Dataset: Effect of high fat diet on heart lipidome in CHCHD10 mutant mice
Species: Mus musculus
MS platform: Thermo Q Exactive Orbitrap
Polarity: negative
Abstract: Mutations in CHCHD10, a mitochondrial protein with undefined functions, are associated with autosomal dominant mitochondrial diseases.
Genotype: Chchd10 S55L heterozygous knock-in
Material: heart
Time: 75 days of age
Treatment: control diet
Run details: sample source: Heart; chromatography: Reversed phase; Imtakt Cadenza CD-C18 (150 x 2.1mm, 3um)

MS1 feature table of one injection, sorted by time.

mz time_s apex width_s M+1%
988.5814 1196 7.9e4 6 32
1580.1606 1196 7.3e4 8 -
848.5945 1197 4.1e5 15 -
811.5290 1197 2.2e5 14 -
994.5980 1197 1.9e5 9 43
943.5989 1197 1.8e5 7 42
628.5533 1197 1.8e5 9 39
858.5352 1197 1.6e5 21 58
914.6185 1197 1.4e5 13 -
870.5647 1197 1.0e5 7 -
920.6386 1197 8.7e4 7 -
585.5338 1197 8.5e4 16 -
645.5421 1197 7.9e4 12 -
346.0556 1197 6.5e4 12 -
904.5301 1197 6.4e4 7 -
1011.5861 1197 6.2e4 6 -
626.5561 1197 5.8e4 8 -
861.7138 1197 5.7e4 12 47
890.6301 1197 5.3e4 8 -
812.5826 1197 4.5e4 6 -
968.5833 1198 1.7e5 31 -
965.6188 1198 1.1e5 13 52
722.5509 1198 9.9e4 14 -
847.5826 1198 7.7e4 9 -
819.5374 1198 5.8e4 13 -
791.6030 1198 5.6e4 16 -
618.5241 1198 5.3e4 6 -
761.5682 1198 4.9e4 5 -
892.5636 1198 4.9e4 7 -
825.6067 1200 4.1e5 9 64
942.5864 1200 7.8e4 7 -
1591.1860 1200 7.2e4 5 -
242.1759 1200 4.6e4 9 -
861.5415 1201 3.0e5 9 -
906.6297 1201 1.2e5 13 58
1564.1678 1201 1.2e5 7 99
851.5169 1201 4.9e4 10 -
929.5257 1201 4.8e4 6 -
686.5764 1201 4.4e4 7 -
786.5268 1202 4.1e5 8 43
622.5424 1202 2.8e5 9 42
839.5589 1202 2.7e5 9 46
639.5317 1202 1.9e5 10 35
912.5359 1202 1.8e5 8 59
918.6593 1202 1.3e5 8 78
1554.1301 1202 1.2e5 8 62
1199.7929 1202 1.2e5 7 62
766.5703 1202 9.9e4 14 43
1216.7832 1202 8.6e4 8 75
789.5459 1202 8.4e4 31 -
845.6106 1202 6.1e4 8 -
612.5141 1202 5.4e4 7 -
1467.9770 1202 4.8e4 9 -
584.5257 1203 1.9e5 6 -
1559.1854 1203 1.6e5 7 58
1496.1071 1203 1.2e5 10 105
767.6042 1203 8.9e4 12 -
1506.1383 1203 8.7e4 6 65
709.5622 1203 8.5e4 17 -
1486.0831 1203 7.5e4 9 116
1503.1849 1203 7.1e4 9 -
1472.1041 1203 4.6e4 7 -
899.5817 1203 4.4e4 13 -
782.5708 1204 3.6e5 12 54
1544.1031 1204 1.6e5 8 92
715.5782 1204 1.3e5 7 41
1529.2030 1204 1.2e5 9 83
934.6560 1204 8.7e4 12 -
885.5499 1204 8.0e4 51 -
905.6167 1204 6.2e4 5 -
1536.0968 1204 6.0e4 12 91
872.4981 1204 4.8e4 8 -
1522.1213 1205 5.0e5 8 92
931.4912 1205 1.7e5 10 69
1520.1026 1205 1.1e5 12 -
790.5741 1205 1.1e5 10 48
736.5844 1205 8.4e4 7 -
1248.3107 1205 5.8e4 12 -
1281.0815 1205 5.1e4 7 -
1532.1619 1206 4.2e5 12 83
828.5180 1206 3.6e5 13 -
802.5146 1206 3.4e5 13 52
1464.1013 1206 2.8e5 7 82
931.6396 1206 2.5e5 10 53
842.5330 1206 2.2e5 16 43
1538.1145 1206 1.4e5 13 108
744.0179 1206 1.2e5 13 -
1580.0828 1206 1.1e5 8 -
1567.1562 1206 7.4e4 7 -
1166.9917 1206 6.9e4 104 -
768.6109 1206 5.8e4 9 -
1531.1399 1206 5.3e4 14 -
1473.1132 1206 5.3e4 8 133
824.6186 1206 4.8e4 10 -
880.5300 1208 5.8e5 13 51
1512.0993 1208 5.8e5 9 104
1161.7365 1208 1.9e5 19 77
745.0945 1208 1.3e5 10 -
897.5175 1208 1.3e5 16 -
1178.7808 1208 1.2e5 9 53
892.4838 1208 1.1e5 12 61
896.5042 1208 1.0e5 15 -
744.0348 1208 9.0e4 8 -
688.5289 1208 9.0e4 10 -
1504.1894 1208 8.2e4 9 73
1003.4675 1208 4.6e4 8 -
908.6390 1209 4.1e5 10 61
874.5124 1209 3.1e5 12 60
1540.1298 1209 2.7e5 9 76
1498.1188 1209 2.2e5 9 96
892.6414 1209 1.8e5 8 58
942.5024 1209 1.0e5 13 57
889.4826 1209 8.6e4 10 56
976.6962 1209 7.8e4 8 -
1562.1119 1209 7.6e4 12 90
1575.0927 1209 6.8e4 7 95
844.4819 1209 6.6e4 7 -
936.5834 1209 6.5e4 7 -
741.5952 1209 5.1e4 7 -
764.5599 1210 5.6e5 9 49
714.5461 1210 3.7e5 9 45
820.5485 1210 2.2e5 10 46
735.5809 1210 1.2e5 16 -
1521.1067 1210 8.7e4 14 -
1581.0847 1210 7.4e4 9 -
845.5083 1210 5.0e4 15 -
681.5315 1210 4.9e4 35 -
807.5950 1211 1.6e5 13 -
948.5190 1211 1.2e5 15 68
1546.1859 1211 7.6e4 7 99
726.5811 1211 5.1e4 9 -
820.6123 1212 2.6e5 6 50
890.6414 1212 9.5e4 7 -
870.4986 1212 6.4e4 15 -
1584.1886 1212 6.1e4 10 97
607.5435 1212 5.3e4 16 -
901.6324 1212 5.2e4 7 -
1586.9521 1213 3.5e5 11 88
1369.8585 1213 1.8e5 11 68
952.6285 1213 1.7e5 11 -
1152.7639 1213 1.3e5 9 68
698.5508 1213 1.3e5 9 48
866.6280 1213 6.2e4 9 61
898.5261 1213 5.6e4 16 -
943.6735 1213 5.0e4 10 -
231.0873 1213 4.5e4 20 -
914.6113 1215 3.0e5 11 60
836.5920 1215 1.3e5 8 48
833.5722 1215 5.4e4 8 -
907.5508 1215 5.3e4 18 -
675.5381 1215 5.2e4 9 -
786.6029 1215 5.1e4 11 -
702.5165 1215 4.7e4 9 -
1002.7111 1215 4.4e4 5 -
857.6758 1216 4.1e5 9 45
910.6556 1216 3.8e5 11 -
816.6138 1216 3.2e5 14 -
849.6701 1216 3.0e5 9 57
793.5989 1216 1.0e5 6 -
982.6020 1216 5.7e4 7 -
931.5983 1216 4.6e4 9 -
231.9317 1217 3.2e5 53 -
863.6138 1217 2.2e5 11 55
868.6088 1217 2.1e5 11 66
902.6249 1217 1.9e5 12 50
869.6815 1217 1.9e5 9 46
1517.2087 1217 1.6e5 7 85
875.6121 1217 1.2e5 13 56
700.5648 1217 8.8e4 11 43
624.5332 1217 8.6e4 14 39
947.6039 1217 8.2e4 9 68
600.8971 1217 6.8e4 12 -
1021.6114 1217 6.6e4 8 52
746.5169 1217 6.0e4 7 -
1277.7224 1217 5.6e4 11 83
807.6199 1218 4.3e5 9 60
757.6175 1218 3.2e5 8 54
953.6216 1218 3.2e5 9 41
1209.7339 1218 3.2e5 11 73
852.6569 1218 2.4e5 11 50
633.8856 1218 1.5e5 25 -
896.5800 1218 1.5e5 9 59
855.5484 1218 1.3e5 15 43
265.1481 1218 1.3e5 23 -
1543.2194 1218 1.0e5 15 -
842.6303 1218 8.4e4 14 -
573.4947 1218 8.4e4 14 38
962.5666 1218 7.7e4 11 61
970.6102 1218 7.6e4 14 -
969.5904 1218 6.9e4 15 -
979.6944 1218 6.8e4 5 -
736.5655 1218 6.7e4 9 -
958.7221 1218 6.4e4 11 63
204.4139 1218 5.2e4 6 -
649.9541 1218 4.8e4 26 -
965.5740 1218 4.6e4 7 -
943.5922 1218 4.6e4 11 -
838.5602 1219 5.0e5 15 -
634.8817 1219 2.9e5 15 48
632.8862 1219 1.2e5 25 -
906.5472 1219 9.6e4 13 -
1590.2908 1219 6.3e4 6 121
1545.2216 1219 5.8e4 14 -
913.5698 1219 5.1e4 7 -
716.5558 1219 4.8e4 15 -
631.8897 1219 4.4e4 12 -
312.1723 1220 1.2e5 33 -
601.8954 1220 7.2e4 13 -
808.5882 1222 3.3e5 9 40
1575.2333 1222 1.2e5 9 107
1277.8483 1222 9.1e4 13 67
1574.1493 1222 7.5e4 7 -
603.8929 1222 7.0e4 27 -
965.5110 1222 5.0e4 11 -
570.9026 1222 4.5e4 22 -
938.5512 1223 2.8e5 11 56
826.6427 1223 2.3e5 12 55
894.6620 1223 2.2e5 11 43
886.5459 1223 1.0e5 11 -
1551.2290 1223 1.0e5 8 109
960.6702 1223 1.0e5 8 54
1550.1479 1223 7.0e4 7 -
1524.1355 1223 5.0e4 6 80
618.8871 1223 4.9e4 21 -
200.6469 1223 4.9e4 8 -
879.5958 1223 4.6e4 79 -
1566.1885 1223 4.5e4 15 131
989.6603 1223 4.4e4 8 -
863.5548 1224 3.8e5 12 54
1213.7674 1224 3.4e5 19 72
914.5517 1224 2.3e5 12 60
865.5729 1224 2.3e5 11 47
841.5725 1224 2.2e5 11 -
783.6352 1224 1.8e5 12 49
740.5616 1224 1.8e5 11 46
1582.1580 1224 1.7e5 7 111
932.5350 1224 1.1e5 12 65
955.5424 1224 8.3e4 11 42
908.5321 1224 8.2e4 9 64
1558.1619 1224 7.3e4 9 140
973.6182 1224 6.4e4 12 47
930.5251 1224 6.2e4 8 -
1590.1837 1224 5.9e4 8 89
1548.1351 1224 5.4e4 11 -
277.1446 1224 4.6e4 8 -
965.6610 1224 4.6e4 8 -
887.5544 1225 4.7e5 12 43
761.5950 1225 1.5e5 18 -
862.5347 1225 1.4e5 9 -
860.6006 1225 1.3e5 8 48
982.5401 1225 7.1e4 14 85
927.6189 1225 6.8e4 14 -
904.5274 1225 6.7e4 9 -
614.5196 1225 5.0e4 13 -
872.6409 1228 3.1e5 16 60
819.6327 1228 2.3e5 7 -
979.6364 1228 1.6e5 14 56
787.6104 1228 1.3e5 11 66
931.5429 1228 7.6e4 12 -
1006.5383 1228 6.0e4 13 64
810.6017 1228 4.7e4 14 -
1344.1198 1228 4.4e4 6 120
868.6452 1229 3.6e5 11 53
724.5206 1229 1.6e5 9 53
934.6566 1229 1.3e5 11 59
751.6213 1229 7.0e4 8 -
667.5172 1229 6.0e4 14 -
1368.1182 1229 5.7e4 6 92
1047.6236 1229 5.3e4 13 49
769.3819 1229 4.5e4 6 -
678.5300 1230 4.1e5 9 43
564.5350 1230 2.7e5 8 32
709.4592 1230 7.9e4 7 -
1235.7479 1230 5.3e4 13 -
689.4022 1231 9.9e4 7 32
774.5831 1231 9.6e4 8 33
235.9260 1231 7.7e4 42 -
890.7282 1231 4.5e4 6 -
595.5430 1232 2.4e5 9 47
888.5756 1232 1.3e5 6 -
778.3583 1232 1.2e5 7 44
693.5318 1232 9.7e4 12 -
870.6526 1232 9.0e4 19 54
793.3971 1232 8.1e4 7 -
792.3973 1232 7.5e4 7 -
585.5146 1232 6.8e4 7 -
905.5670 1232 6.0e4 5 -
789.3974 1232 5.7e4 7 -
613.5349 1232 5.2e4 8 -
782.3541 1232 5.1e4 6 -
393.1722 1232 4.8e4 22 -
895.6269 1232 4.6e4 18 -
919.6277 1232 4.4e4 16 -
1016.7270 1233 3.7e5 8 70
679.5643 1233 2.1e5 11 40
594.5479 1233 1.5e5 9 -
916.5650 1233 1.1e5 18 -
795.3975 1233 1.1e5 7 42
940.5668 1233 7.6e4 9 54
794.3990 1233 7.4e4 6 -
271.0549 1233 5.8e4 27 -
746.5131 1233 5.3e4 27 -
379.1563 1233 5.2e4 14 -
1084.7149 1233 5.0e4 7 63
254.0648 1233 5.0e4 30 -
604.8899 1233 4.6e4 23 -
659.5574 1233 4.6e4 8 -
680.5127 1233 4.5e4 7 -
848.5798 1235 3.6e5 9 -
889.5723 1235 1.4e5 12 66
762.6022 1235 1.1e5 25 46
712.5667 1235 9.4e4 9 48
790.5764 1235 7.8e4 8 -
653.4925 1235 7.3e4 7 -
933.5636 1235 6.2e4 6 -
652.5453 1235 6.0e4 9 -
872.5792 1236 2.7e5 11 60
662.5739 1236 1.7e5 13 49
732.5553 1236 1.5e5 8 -
707.5510 1236 8.2e4 9 38
862.5564 1236 7.9e4 12 -
867.5877 1236 6.0e4 11 -
735.4757 1236 5.8e4 7 -
932.5599 1236 5.3e4 5 -
1007.7006 1236 5.0e4 9 90
864.5751 1237 1.7e5 7 -
826.5607 1237 1.4e5 9 54
881.5647 1237 7.7e4 6 -
715.4180 1237 6.2e4 6 -
843.5465 1237 5.0e4 8 -
822.6037 1238 4.7e5 11 46
590.5502 1238 1.8e5 11 40
733.5618 1238 1.1e5 13 42
996.6197 1238 1.0e5 23 35
787.5231 1238 7.3e4 9 -
945.6154 1238 6.6e4 11 66
675.5365 1238 6.1e4 9 -
1058.6984 1238 5.7e4 7 -
990.7109 1239 4.4e5 11 64
936.6696 1239 2.0e5 9 62
878.6326 1239 1.6e5 14 29
1010.6419 1239 1.3e5 9 -
1061.6419 1239 1.1e5 9 69
766.5760 1239 9.5e4 10 -
658.5459 1239 8.9e4 11 -
932.6225 1239 8.5e4 12 -
959.6420 1239 8.1e4 8 -
930.6329 1239 7.6e4 15 -
853.6180 1239 5.3e4 12 -
949.7350 1239 5.1e4 20 -
889.6726 1239 4.8e4 9 76
945.7032 1239 4.5e4 9 -
943.6574 1240 2.6e5 10 31
705.5789 1240 2.0e5 9 40
808.5856 1240 1.7e5 9 44
695.5472 1240 1.1e5 18 56
678.5616 1240 9.1e4 10 -
777.6374 1240 6.7e4 9 -
1452.8616 1240 5.5e4 7 -
972.6576 1240 5.3e4 10 -
970.5988 1240 5.3e4 12 -
1078.6254 1240 4.9e4 9 -
1508.1425 1240 4.9e4 6 -
796.5483 1242 4.6e5 10 49
688.5893 1242 3.2e5 12 49
872.6837 1242 2.6e5 9 71
770.5335 1242 1.6e5 9 47
841.5707 1242 1.5e5 8 -
692.3415 1242 1.2e5 8 -
901.7005 1242 7.8e4 7 -
1045.6161 1242 6.4e4 6 -
1338.8713 1242 4.9e4 8 -
1383.8736 1243 5.7e5 9 69
928.6272 1243 4.8e5 15 49
993.6505 1243 4.6e5 12 62
1541.2376 1243 3.4e5 8 93
1591.2526 1243 3.3e5 8 94
877.6291 1243 3.2e5 15 -
851.6139 1243 3.1e5 10 47
870.6219 1243 2.7e5 15 68
941.6357 1243 2.7e5 9 -
902.6101 1243 2.7e5 10 69
987.6352 1243 2.0e5 9 56
909.6432 1243 1.9e5 9 -
214.4216 1243 1.7e5 9 -
998.7538 1243 1.6e5 9 62
1009.6232 1243 9.5e4 9 -
1011.6465 1243 8.7e4 9 -
214.6724 1243 7.5e4 8 -
1166.7786 1243 6.7e4 8 -
825.5980 1243 5.4e4 7 -
919.5978 1243 5.2e4 9 -
1055.6217 1243 5.1e4 19 -
942.6519 1244 4.7e5 10 -
858.7660 1244 1.8e5 8 -
1002.5985 1244 1.3e5 9 77
1005.6066 1244 9.3e4 9 55
971.6536 1244 7.3e4 14 -
947.7192 1244 6.0e4 32 -
1044.6090 1244 5.0e4 12 -
